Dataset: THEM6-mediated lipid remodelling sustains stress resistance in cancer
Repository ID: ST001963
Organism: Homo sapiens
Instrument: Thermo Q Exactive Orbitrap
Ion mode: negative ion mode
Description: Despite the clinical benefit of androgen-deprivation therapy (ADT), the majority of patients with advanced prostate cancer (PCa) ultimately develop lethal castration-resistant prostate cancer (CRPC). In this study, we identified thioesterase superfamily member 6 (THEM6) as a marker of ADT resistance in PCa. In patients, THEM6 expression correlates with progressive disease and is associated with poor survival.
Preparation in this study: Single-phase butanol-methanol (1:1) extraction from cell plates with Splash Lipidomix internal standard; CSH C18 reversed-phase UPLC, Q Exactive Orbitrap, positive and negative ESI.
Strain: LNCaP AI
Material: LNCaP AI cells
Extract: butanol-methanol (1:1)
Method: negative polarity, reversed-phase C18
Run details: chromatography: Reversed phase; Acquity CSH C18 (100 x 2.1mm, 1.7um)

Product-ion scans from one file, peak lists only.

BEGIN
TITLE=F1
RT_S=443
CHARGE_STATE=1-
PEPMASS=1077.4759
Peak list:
129.8577 5 / 170.0369 5 / 241.0103 8 / 255.2323 6 / 305.2497 24
391.2248 9 / 553.2860 7 / 859.5389 100
END

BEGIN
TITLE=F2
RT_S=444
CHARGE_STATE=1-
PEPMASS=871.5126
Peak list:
96.9601 21 / 281.2488 100 / 282.2514 4 / 773.5338 21
END

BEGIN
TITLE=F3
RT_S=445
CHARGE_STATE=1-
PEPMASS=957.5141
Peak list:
96.9598 12 / 146.0002 7 / 184.8789 9 / 241.0121 37 / 255.2333 49
305.2487 46 / 311.1527 10 / 859.5363 100
END

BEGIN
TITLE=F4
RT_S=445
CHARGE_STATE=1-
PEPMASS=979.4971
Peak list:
241.0129 16 / 255.2327 38 / 273.3090 11 / 305.2488 52 / 376.8458 10
859.5369 100 / 939.0291 11
END

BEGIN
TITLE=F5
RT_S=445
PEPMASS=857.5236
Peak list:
96.9691 16 / 152.9962 75 / 203.0243 17 / 255.2331 100 / 283.2622 21
305.2469 83 / 391.2241 24 / 697.4836 23 / 759.5153 18 / 808.5140 24
857.5192 24
END

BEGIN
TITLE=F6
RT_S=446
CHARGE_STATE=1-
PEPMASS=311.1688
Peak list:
75.8891 1 / 183.0125 3 / 311.1692 100
END

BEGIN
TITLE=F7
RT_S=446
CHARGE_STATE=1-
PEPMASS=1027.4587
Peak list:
93.8935 7 / 93.9412 6 / 103.0128 6 / 152.1731 8 / 178.2098 7
240.0167 8 / 241.0128 12 / 255.2332 36 / 303.0119 8 / 540.3492 9
712.1323 9 / 809.5227 100 / 905.3835 8 / 994.7425 9
END

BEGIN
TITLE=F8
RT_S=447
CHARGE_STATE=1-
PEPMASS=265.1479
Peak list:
71.0848 1 / 96.9601 29 / 245.1268 1 / 265.1481 100
END

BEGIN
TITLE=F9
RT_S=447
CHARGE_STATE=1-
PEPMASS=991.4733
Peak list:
186.8895 7 / 187.7752 7 / 196.7832 7 / 203.9217 6 / 245.0506 6
281.2491 100 / 290.9178 7 / 313.0663 7 / 321.6995 7 / 395.0122 7
396.8688 7 / 584.1137 7 / 704.3453 9 / 773.5312 51 / 903.5662 9
END

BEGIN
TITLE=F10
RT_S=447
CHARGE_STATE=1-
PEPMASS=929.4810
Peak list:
100.9686 12 / 118.0642 12 / 241.0121 18 / 255.2340 54 / 258.1058 13
327.7258 13 / 377.8196 12 / 400.8505 12 / 433.0868 11 / 606.5876 13
635.4343 14 / 809.5219 100
END

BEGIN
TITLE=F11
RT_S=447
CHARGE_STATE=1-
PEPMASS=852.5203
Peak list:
78.9588 36 / 82.0886 8 / 96.9696 100 / 258.1683 8 / 803.9857 8
END

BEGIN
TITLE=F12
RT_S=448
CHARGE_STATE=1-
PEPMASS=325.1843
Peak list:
102.0733 1 / 124.9857 1 / 183.0130 3 / 222.2339 1 / 325.1847 100
END

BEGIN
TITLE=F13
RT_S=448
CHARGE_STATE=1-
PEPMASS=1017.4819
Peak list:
78.9588 20 / 96.9696 47 / 106.0544 4 / 129.1487 4 / 198.9182 62
216.9285 100 / 281.2474 9 / 307.2651 8 / 522.0012 5 / 739.6447 5
799.5482 7
END

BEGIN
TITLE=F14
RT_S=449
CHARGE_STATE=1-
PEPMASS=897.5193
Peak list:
78.9587 22 / 96.9696 100 / 176.9360 9 / 194.9460 6 / 281.2485 10
307.2646 12 / 687.5456 12 / 799.5441 20
END

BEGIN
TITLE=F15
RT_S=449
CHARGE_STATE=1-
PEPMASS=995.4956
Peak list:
78.9587 30 / 96.9696 100 / 176.9362 12 / 194.9466 12 / 687.5474 16
799.5403 37
END

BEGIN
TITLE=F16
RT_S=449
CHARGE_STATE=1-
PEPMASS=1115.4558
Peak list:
78.9587 14 / 96.9696 33 / 198.9180 51 / 216.9285 100 / 314.9057 12
END

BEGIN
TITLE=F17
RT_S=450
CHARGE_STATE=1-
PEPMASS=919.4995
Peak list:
66.9588 2 / 78.9586 35 / 96.9696 100 / 127.8499 3 / 198.9182 96
201.2374 3 / 216.9284 81 / 246.1392 3 / 600.5391 3 / 891.2777 3
END

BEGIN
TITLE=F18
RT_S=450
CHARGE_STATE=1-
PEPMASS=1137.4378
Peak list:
78.9589 9 / 87.8709 4 / 96.9697 17 / 105.8560 5 / 198.9182 21
216.9283 31 / 282.8564 5 / 300.8663 77 / 318.8766 100 / 336.8869 52
486.5080 6 / 1108.6799 8
END

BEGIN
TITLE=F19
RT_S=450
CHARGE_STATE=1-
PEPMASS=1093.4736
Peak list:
78.9588 16 / 96.9695 100 / 194.9468 29 / 307.0164 6 / 409.1599 7
535.2970 11 / 687.5474 10 / 799.5417 81 / 1066.0343 7
END

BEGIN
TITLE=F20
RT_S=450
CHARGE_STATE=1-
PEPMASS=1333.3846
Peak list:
124.1310 18 / 139.0070 38 / 147.0534 17 / 169.1200 16 / 178.7827 17
216.9278 23 / 234.9047 25 / 300.8665 85 / 318.8759 100 / 336.8867 95
535.1323 23 / 1193.5822 20
END

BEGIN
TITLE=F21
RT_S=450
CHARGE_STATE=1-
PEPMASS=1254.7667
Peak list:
93.9896 72 / 123.9024 83 / 144.8603 71 / 193.7828 73 / 238.0813 99
397.3478 86 / 612.4847 83 / 871.1815 91 / 1121.9598 100
END

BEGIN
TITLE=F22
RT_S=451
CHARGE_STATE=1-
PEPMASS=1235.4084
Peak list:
96.9696 15 / 127.9192 8 / 198.9178 19 / 216.9291 38 / 300.8661 84
318.8763 97 / 336.8877 100
END

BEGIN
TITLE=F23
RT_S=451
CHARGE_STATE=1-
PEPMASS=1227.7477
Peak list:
221.1576 25 / 326.9271 29 / 520.6963 27 / 969.6146 100
END

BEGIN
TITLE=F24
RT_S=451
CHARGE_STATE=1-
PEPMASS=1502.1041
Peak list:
114.4553 5 / 117.5090 6 / 124.1108 6 / 168.0421 9 / 169.0315 6
204.6301 6 / 208.3510 6 / 301.5641 6 / 305.2219 6 / 412.8375 6
687.5469 77 / 799.5380 100 / 1270.5826 7
END

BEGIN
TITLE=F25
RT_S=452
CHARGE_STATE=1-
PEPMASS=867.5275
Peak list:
70.0346 3 / 78.9587 7 / 96.9697 100 / 113.8422 3 / 127.8947 4
164.9573 77 / 197.9936 3 / 459.8093 3 / 535.5596 3
END

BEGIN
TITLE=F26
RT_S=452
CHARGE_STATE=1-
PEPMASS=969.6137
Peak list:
182.8731 48 / 256.9709 52 / 289.6913 43 / 462.3398 52 / 492.4784 47
506.9090 47 / 969.6147 100
END

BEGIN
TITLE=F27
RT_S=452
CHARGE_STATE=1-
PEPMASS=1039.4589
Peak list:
78.0495 10 / 96.9696 23 / 198.9186 21 / 216.9283 41 / 267.0585 11
300.8657 88 / 318.8768 100 / 336.8881 15 / 384.3045 13 / 465.4083 12
533.6255 12
END

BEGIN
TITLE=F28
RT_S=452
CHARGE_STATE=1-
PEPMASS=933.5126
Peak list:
81.9019 9 / 87.8653 10 / 96.9599 16 / 241.0118 21 / 255.2324 23
281.2480 21 / 466.3056 12 / 835.5386 100
END

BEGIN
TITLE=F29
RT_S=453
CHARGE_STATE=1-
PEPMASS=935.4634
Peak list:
74.9973 26 / 78.9588 22 / 96.9695 100 / 131.0044 25 / 158.9368 33
482.0379 36 / 505.2357 29 / 540.9001 36 / 734.4439 32 / 935.4665 97
END

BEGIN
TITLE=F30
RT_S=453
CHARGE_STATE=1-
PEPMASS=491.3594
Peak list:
67.7323 23 / 67.7601 25 / 69.4484 22 / 71.1121 23 / 85.5474 22
91.3159 85 / 150.7925 26 / 152.6736 28 / 181.5569 34 / 254.9357 27
325.5935 25 / 473.1908 100 / 479.9971 29
END

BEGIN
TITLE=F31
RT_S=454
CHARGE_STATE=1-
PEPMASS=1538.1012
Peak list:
184.7693 6 / 186.2795 5 / 202.3635 5 / 218.4231 7 / 234.2263 6
241.0125 11 / 255.2325 12 / 280.5079 6 / 281.2474 9 / 283.2629 13
364.3094 6 / 483.9956 5 / 679.0989 7 / 835.5372 100 / 935.9881 7
1502.8204 7
END

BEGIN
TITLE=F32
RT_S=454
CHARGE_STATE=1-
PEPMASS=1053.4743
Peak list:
241.0120 11 / 281.2492 10 / 545.1013 7 / 727.3894 8 / 786.1459 6
835.5384 100
END

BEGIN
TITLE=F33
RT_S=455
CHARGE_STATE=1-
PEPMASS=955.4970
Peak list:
69.0262 9 / 95.9795 7 / 148.8371 7 / 152.9957 9 / 241.0127 10
253.2149 8 / 255.2319 9 / 281.2477 14 / 283.2637 14 / 297.0355 7
337.3506 8 / 385.1719 8 / 835.5365 100
END

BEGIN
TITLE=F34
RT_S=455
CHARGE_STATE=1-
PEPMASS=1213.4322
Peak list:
96.9695 25 / 194.9481 6 / 198.9186 55 / 216.9286 100 / 314.9049 8
372.7986 5 / 541.2233 6 / 810.1007 5 / 1047.6066 5
END

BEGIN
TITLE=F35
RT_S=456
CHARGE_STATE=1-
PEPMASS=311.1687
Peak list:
68.0945 1 / 75.0453 1 / 183.0123 3 / 189.1141 1 / 207.8927 1
295.0641 1 / 311.1690 100
END

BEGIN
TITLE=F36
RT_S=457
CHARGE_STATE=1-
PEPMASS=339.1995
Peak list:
81.9088 2 / 135.0381 2 / 159.1610 3 / 211.2520 2 / 339.2003 100
END

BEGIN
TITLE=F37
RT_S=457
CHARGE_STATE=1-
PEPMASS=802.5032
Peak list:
78.9588 27 / 96.9696 100 / 255.2333 2 / 281.2487 3 / 282.2518 7
308.2678 3 / 309.2711 5
END

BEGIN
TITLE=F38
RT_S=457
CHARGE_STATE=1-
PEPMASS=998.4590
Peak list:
75.9751 2 / 78.9588 24 / 96.9696 100 / 176.9368 28 / 194.9467 16
227.2010 3 / 253.8656 3 / 256.9261 3 / 802.5013 12
END

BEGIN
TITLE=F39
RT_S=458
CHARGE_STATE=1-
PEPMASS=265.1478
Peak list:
80.1144 1 / 91.3158 3 / 96.9601 31 / 265.1479 100
END

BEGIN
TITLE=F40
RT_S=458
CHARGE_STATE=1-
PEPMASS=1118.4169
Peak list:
78.9588 17 / 96.9697 38 / 176.9352 7 / 198.9184 53 / 216.9284 100
314.9065 9 / 366.8604 5 / 379.8604 5 / 382.3066 4 / 518.3490 5
534.7232 4 / 995.3480 5
END

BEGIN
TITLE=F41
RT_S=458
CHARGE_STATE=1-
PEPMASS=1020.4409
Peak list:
74.0855 5 / 78.9586 26 / 96.9695 60 / 112.9189 5 / 128.8485 5
176.9378 6 / 198.9180 73 / 216.9285 100 / 273.8680 6 / 426.4252 6
473.1218 6 / 541.1734 7 / 542.7458 7 / 633.8928 6 / 778.4109 6
974.3100 7
END

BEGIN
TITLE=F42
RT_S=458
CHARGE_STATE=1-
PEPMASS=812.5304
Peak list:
61.8996 2 / 78.9588 31 / 96.9696 100 / 98.0125 3 / 101.8897 3
102.8928 3 / 104.1395 3 / 168.0768 3 / 231.8600 3 / 234.2165 3
335.1036 3
END

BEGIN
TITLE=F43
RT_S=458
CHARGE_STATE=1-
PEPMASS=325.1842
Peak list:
62.9051 1 / 84.1046 1 / 183.0125 3 / 325.1846 100
END

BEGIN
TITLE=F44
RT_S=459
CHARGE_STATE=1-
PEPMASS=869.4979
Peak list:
96.9602 12 / 152.9956 4 / 187.9391 2 / 193.2066 3 / 255.2330 32
305.2488 100 / 429.7299 2 / 545.7490 3 / 754.1005 3 / 771.5205 41
772.5243 5
END

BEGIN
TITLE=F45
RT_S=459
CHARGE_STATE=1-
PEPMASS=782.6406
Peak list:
78.9588 23 / 103.9141 2 / 162.1410 2 / 168.0433 65 / 172.0424 2
195.0789 2 / 268.9654 2 / 297.9995 2 / 315.9531 2 / 383.1438 2
470.6577 3 / 503.1750 2 / 540.4796 2 / 541.1542 3 / 722.6193 100
722.7310 4 / 723.6219 5
END

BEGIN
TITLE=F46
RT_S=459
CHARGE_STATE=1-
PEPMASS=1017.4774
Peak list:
78.9587 14 / 96.9694 39 / 143.0086 8 / 162.8775 8 / 198.9185 67
216.9284 100 / 248.7837 7 / 451.3985 7 / 495.2247 8 / 550.2546 7
550.9160 7 / 816.4797 8 / 870.5165 9
END

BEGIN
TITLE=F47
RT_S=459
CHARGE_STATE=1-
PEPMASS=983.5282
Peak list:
69.0808 8 / 96.8582 9 / 96.9600 20 / 152.9963 9 / 233.0577 9
241.0113 31 / 283.0841 11 / 283.2635 37 / 303.2328 35 / 587.3679 11
885.5511 100
END

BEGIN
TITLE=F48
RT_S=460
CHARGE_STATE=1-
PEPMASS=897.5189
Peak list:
78.9586 17 / 96.9599 25 / 96.9696 100 / 176.9364 6 / 281.2487 45
307.2644 32 / 360.9858 4 / 437.1509 4 / 442.8144 4 / 523.1138 4
580.1301 5 / 585.9281 5 / 799.5455 38
END

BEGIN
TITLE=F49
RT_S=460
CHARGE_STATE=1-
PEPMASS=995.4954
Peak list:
70.8805 7 / 78.9587 20 / 96.9697 100 / 344.2521 10 / 366.1252 11
793.8333 11 / 799.5455 62
END

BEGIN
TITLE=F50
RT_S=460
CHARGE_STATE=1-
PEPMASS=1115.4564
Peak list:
96.9697 22 / 198.9180 54 / 216.9277 100 / 558.6405 12
END

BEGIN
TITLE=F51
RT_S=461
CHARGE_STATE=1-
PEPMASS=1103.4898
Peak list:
96.9703 8 / 124.1523 6 / 199.9102 8 / 241.0121 12 / 283.2641 14
284.0826 8 / 294.1482 8 / 303.2337 14 / 559.9111 8 / 575.7840 7
698.9781 7 / 885.5550 100
END
